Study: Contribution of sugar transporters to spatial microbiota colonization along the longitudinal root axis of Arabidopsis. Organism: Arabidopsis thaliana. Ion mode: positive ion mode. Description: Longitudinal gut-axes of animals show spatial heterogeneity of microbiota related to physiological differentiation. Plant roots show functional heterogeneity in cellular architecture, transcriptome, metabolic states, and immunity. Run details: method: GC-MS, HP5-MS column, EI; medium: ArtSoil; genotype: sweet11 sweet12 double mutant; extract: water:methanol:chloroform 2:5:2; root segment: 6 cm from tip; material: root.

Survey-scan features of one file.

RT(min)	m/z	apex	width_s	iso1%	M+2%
16.26	279.1	5.2e3	2	-	-
16.26	475.0	4.5e3	2	45	-
16.26	384.9	3.3e3	2	36	-
16.26	249.0	3.2e3	2	-	-
16.26	250.9	3.1e3	2	-	-
16.26	579.1	2.5e3	2	53	16
16.26	87.0	2.4e3	5	-	-
16.26	340.0	2.3e3	2	-	-
16.26	473.0	2.3e3	2	46	-
16.26	323.0	2.2e3	2	-	-
16.26	285.0	2.2e3	2	-	-
16.27	504.2	1.3e4	1	-	-
16.27	461.0	9.0e3	2	49	-
16.27	505.2	9.0e3	1	39	-
16.27	535.0	6.6e3	2	50	-
16.27	577.2	5.7e3	2	48	-
16.27	459.0	4.0e3	2	34	-
16.27	326.0	3.6e3	2	-	-
16.27	463.0	3.4e3	2	32	15
16.27	400.0	3.3e3	2	-	-
16.27	533.0	3.0e3	1	48	-
16.27	518.9	2.5e3	1	47	-
16.27	537.0	2.4e3	1	40	20
16.27	491.0	2.0e3	1	45	19
16.27	233.1	6.3e3	2	28	22
16.36	132.0	3.7e3	2	-	-
16.36	117.0	6.1e3	2	-	-
16.36	327.2	4.6e3	2	31	-
16.36	145.0	2.2e3	2	-	-
16.41	361.1	3.6e3	2	-	-
16.44	319.2	1.4e4	2	33	16
16.44	157.0	2.1e3	3	-	-
16.44	327.3	1.2e4	2	29	14
16.44	205.1	9.4e3	2	21	-
16.48	291.1	2.2e3	2	-	-
16.48	290.1	6.1e3	2	-	-
16.50	217.1	8.9e3	3	-	-
16.50	316.1	8.0e3	2	31	12
16.50	202.0	2.7e3	2	-	-
16.50	301.0	2.7e3	2	33	-
16.55	204.1	8.1e3	2	-	-
16.55	293.1	2.0e3	2	-	-
16.56	221.0	2.7e3	2	-	-
16.59	97.1	3.5e3	2	-	-
16.60	157.1	6.9e3	2	14	-
16.60	155.1	3.2e3	2	-	-
16.60	139.1	2.9e3	2	-	-
16.64	205.0	3.8e3	4	-	-
16.64	319.1	4.6e3	4	-	-
16.65	257.2	2.3e3	2	-	-
16.68	221.1	7.9e3	2	27	20
16.68	281.0	4.0e3	2	-	-
16.68	295.0	5.1e3	1	29	18
16.68	369.1	2.7e3	2	-	-
16.69	126.0	7.5e3	3	-	-
16.69	97.1	3.9e3	3	-	-
16.69	157.1	1.0e4	3	15	11
16.69	111.1	3.0e3	3	-	-
16.69	143.0	2.2e3	3	-	-
16.70	155.1	4.8e3	2	-	-
16.70	139.1	4.6e3	2	16	-
16.70	83.0	2.7e3	2	-	-
16.70	229.1	3.5e3	3	26	-
16.71	83.1	2.1e3	4	-	-
16.75	218.1	2.7e3	4	-	-
16.78	221.0	4.5e3	2	19	18
16.86	229.1	3.5e3	2	-	-
16.86	81.1	8.9e3	1	-	-
16.86	157.1	8.0e3	2	17	21
16.86	262.2	6.5e3	2	25	-
16.86	96.1	5.5e3	6	-	-
16.86	83.0	4.8e3	2	-	-
16.86	97.0	4.3e3	6	-	-
16.86	155.0	4.3e3	2	-	-
16.86	82.1	4.2e3	2	-	-
16.86	110.0	4.2e3	1	-	-
16.86	109.1	4.2e3	2	-	-
16.86	68.0	3.5e3	2	-	-
16.86	124.0	2.0e3	2	-	-
16.86	122.0	2.0e3	1	-	-
16.86	337.2	1.2e4	1	28	-
16.86	67.0	8.0e3	2	-	-
16.86	150.1	4.2e3	2	-	-
16.86	178.1	3.4e3	1	-	-
16.86	220.2	3.0e3	1	-	-
16.86	136.0	2.9e3	2	-	-
16.86	111.0	2.7e3	2	-	-
16.86	139.1	2.5e3	2	-	-
16.86	123.1	2.4e3	6	-	-
16.89	264.2	2.2e3	2	-	-
16.89	117.0	1.2e4	6	16	-
16.89	339.3	1.1e4	2	32	-
16.89	145.0	5.5e3	6	-	-
16.89	98.0	3.0e3	3	-	-
16.89	199.0	2.7e3	6	-	-
16.89	129.0	9.9e3	7	-	-
16.89	84.0	2.6e3	7	-	-
16.89	222.1	2.1e3	2	-	-
16.90	185.0	2.2e3	6	-	-
16.91	314.3	1.4e4	2	27	8
16.91	262.2	3.5e3	2	-	-
16.91	160.1	2.3e3	2	-	-
16.91	337.2	4.9e3	2	35	-
16.91	95.1	7.1e3	3	-	-
16.91	93.1	6.0e3	2	-	-
16.91	80.1	4.3e3	3	-	-
16.91	173.0	2.2e3	3	-	-
16.91	163.1	2.1e3	2	-	-
16.92	108.0	5.4e3	2	-	-
16.92	135.0	4.8e3	3	-	-
16.92	121.1	4.1e3	2	-	-
16.92	91.0	3.9e3	3	-	-
16.92	335.2	3.8e3	2	-	-
16.92	94.0	3.8e3	2	-	-
16.92	122.0	2.7e3	2	-	-
16.92	101.0	2.7e3	4	-	-
16.92	357.1	2.3e3	2	-	-
16.93	299.1	2.1e3	3	33	26
16.93	339.3	9.6e3	2	-	-
16.95	202.0	2.2e3	2	-	-
16.96	337.2	3.8e3	2	28	-
16.96	189.0	2.8e3	2	-	-
16.96	221.0	2.5e3	4	-	-
16.97	262.1	3.9e3	2	-	-
16.97	364.2	3.3e3	2	-	-
16.97	394.2	2.9e3	2	-	-
16.97	277.1	2.2e3	1	28	-
16.97	305.1	2.6e3	2	-	-
16.99	357.2	1.2e4	2	36	12
17.05	139.1	3.2e3	2	-	-
17.05	163.1	2.5e3	2	-	-
17.05	71.1	1.8e4	2	-	-
17.05	111.1	1.8e4	2	-	-
17.05	67.1	1.7e4	2	-	-
17.05	171.1	1.6e4	2	20	-
17.05	72.1	1.4e4	2	-	-
17.05	84.1	1.4e4	2	-	-
17.05	85.1	1.4e4	2	-	-
17.05	109.1	1.3e4	2	-	-
17.05	215.1	1.2e4	2	-	-
17.05	61.0	1.2e4	2	9	9
17.05	112.1	1.0e4	2	-	-
17.05	99.0	1.0e4	2	-	-
17.05	327.2	1.0e4	2	32	-
17.05	70.1	1.0e4	2	-	-
17.05	188.1	9.9e3	2	-	-
17.05	173.1	8.7e3	2	-	-
17.05	229.1	8.3e3	2	-	-
17.05	93.0	7.4e3	2	-	-
17.05	96.1	7.2e3	2	-	-
17.05	199.1	7.1e3	2	-	-
17.05	157.0	7.0e3	2	-	-
17.05	174.1	6.4e3	2	-	-
17.05	355.3	6.4e3	2	-	-
17.05	125.1	6.3e3	2	-	-
17.05	115.0	6.3e3	2	-	-
17.05	154.1	6.2e3	2	-	-
17.05	82.1	5.9e3	2	-	-
17.05	223.2	5.7e3	1	-	-
17.05	144.1	5.5e3	1	-	-
17.05	68.0	5.3e3	2	-	-
17.05	123.1	5.0e3	2	-	-
17.05	269.2	5.0e3	2	-	-
17.05	87.0	4.7e3	2	-	-
17.05	91.0	4.6e3	2	-	-
17.05	113.1	4.0e3	2	-	-
17.05	86.0	4.0e3	2	-	-
17.05	189.1	3.7e3	2	-	-
17.05	110.1	3.3e3	2	-	-
17.05	140.1	2.9e3	2	-	-
17.05	168.1	2.8e3	2	-	-
17.05	90.0	2.2e3	2	-	-
17.05	94.1	2.1e3	2	-	-
17.05	175.0	2.1e3	7	-	-
17.06	271.2	1.4e4	2	30	15
17.06	241.1	1.2e4	2	-	-
17.06	89.0	1.2e4	2	-	-
17.06	105.0	1.2e4	2	-	-
17.06	135.1	8.6e3	2	19	23
17.06	121.1	7.3e3	2	-	-
17.06	311.2	7.1e3	2	30	-
17.06	107.0	6.3e3	2	-	-
17.06	285.2	6.3e3	2	-	-
17.06	283.2	6.0e3	2	25	-
17.06	213.1	5.9e3	2	24	-
17.06	101.0	5.7e3	2	-	-
17.06	339.2	4.5e3	2	-	-
17.06	210.2	4.0e3	2	-	-
17.06	216.1	3.2e3	2	-	-
17.06	153.0	3.2e3	2	-	-
17.06	167.1	3.1e3	2	-	-
17.06	200.0	2.5e3	4	-	-
17.06	286.1	2.2e3	2	-	-
17.06	237.2	2.0e3	2	-	-
17.08	291.1	1.0e4	2	-	-
17.08	292.1	3.8e3	2	-	-
17.08	190.0	2.5e3	4	-	-
17.09	205.1	2.9e3	5	-	-
17.09	270.1	7.0e3	2	-	-
17.09	306.1	3.5e3	2	-	-
